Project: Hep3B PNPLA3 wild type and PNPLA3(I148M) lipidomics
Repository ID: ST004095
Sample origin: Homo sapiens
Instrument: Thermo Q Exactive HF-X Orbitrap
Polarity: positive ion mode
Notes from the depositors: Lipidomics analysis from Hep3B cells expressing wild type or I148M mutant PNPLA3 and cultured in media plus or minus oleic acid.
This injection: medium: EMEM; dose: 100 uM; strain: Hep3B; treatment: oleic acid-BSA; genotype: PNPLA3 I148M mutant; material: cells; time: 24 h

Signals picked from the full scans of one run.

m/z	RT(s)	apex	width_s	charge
532.976	164	6.7e5	8	-
567.355	164	6.4e5	8	1
544.337	164	2.1e6	9	1
336.310	165	1.3e6	12	1
319.284	165	1.0e6	12	1
229.674	165	1.0e6	214	-
509.334	165	7.2e5	6	1
341.266	165	7.2e5	12	-
246.243	165	5.4e5	284	-
681.342	165	5.2e5	20	-
486.345	166	9.7e5	6	-
360.362	167	7.8e5	13	1
480.308	168	7.2e6	7	1
297.240	168	8.0e5	13	1
420.332	173	5.3e5	15	1
654.332	175	1.3e6	12	1
637.305	175	1.2e6	10	1
376.263	177	9.0e5	11	1
480.345	183	2.0e6	13	1
335.221	186	7.8e5	12	1
357.203	186	6.4e5	12	1
482.361	189	1.6e6	13	1
344.316	190	9.7e5	13	1
408.293	191	2.4e6	10	1
470.215	191	8.2e5	10	-
510.355	192	5.0e6	11	1
358.368	197	9.6e5	11	1
508.376	198	5.0e5	14	1
536.371	199	5.0e5	12	1
554.176	206	1.2e6	7	1
371.101	206	8.0e5	7	1
369.384	215	8.5e5	9	1
716.551	221	8.5e5	100	-
672.525	224	1.4e6	27	-
650.439	225	1.9e6	31	-
628.499	228	1.9e6	24	1
428.373	229	8.6e5	9	1
353.266	229	5.7e5	6	1
270.315	229	5.1e5	10	1
651.442	230	6.7e5	33	-
584.473	231	2.9e6	19	1
271.151	231	5.0e5	44	1
540.447	235	3.5e6	18	1
524.407	237	7.9e5	10	-
496.420	239	3.2e6	16	1
352.245	239	6.3e5	23	1
676.454	240	3.2e6	20	1
562.326	240	5.8e5	9	1
290.269	240	5.4e5	240	-
743.560	242	1.6e6	7	1
738.605	242	9.2e5	5	1
735.574	242	5.6e5	12	1
761.574	242	5.4e5	11	1
379.281	243	4.3e6	15	1
452.394	243	2.1e6	17	1
357.299	243	8.2e5	6	1
339.289	243	7.3e5	7	1
504.306	243	6.4e5	8	1
265.252	243	5.7e5	8	1
341.305	243	5.3e5	8	1
550.386	244	5.3e6	12	1
408.368	247	1.9e6	13	1
391.341	247	9.0e5	7	1
508.340	249	9.1e5	8	1
364.342	253	9.1e5	13	1
430.364	270	1.9e6	14	1
228.196	270	1.0e6	14	1
226.180	270	8.5e5	14	1
408.308	270	7.9e5	14	1
431.384	270	7.5e5	14	1
538.387	270	6.6e5	14	1
508.376	284	7.2e5	18	-
628.195	294	1.5e6	6	1
510.392	294	8.1e5	17	-
538.387	297	1.3e6	14	1
430.364	299	1.1e6	14	1
228.196	299	1.1e6	13	1
244.191	299	5.4e5	14	1
745.656	308	4.4e6	16	1
725.687	308	7.4e5	27	1
747.679	313	8.7e5	15	1
429.210	315	7.5e5	13	1
284.295	317	2.8e6	11	1
704.632	325	8.9e5	32	-
352.245	327	6.2e5	20	1
288.922	327	5.7e5	17	-
723.601	328	4.6e6	30	1
739.573	328	1.3e6	10	1
746.672	332	1.6e6	5	1
436.341	337	7.0e6	18	-
450.357	337	1.9e6	18	-
869.147	337	5.3e5	11	-
490.389	338	6.2e5	17	-
868.645	340	8.0e5	10	-
787.568	340	5.3e5	13	-
451.361	341	6.1e5	18	-
464.337	343	2.7e6	17	1
437.345	343	2.0e6	18	-
435.321	344	5.2e6	19	1
819.516	345	5.3e6	13	1
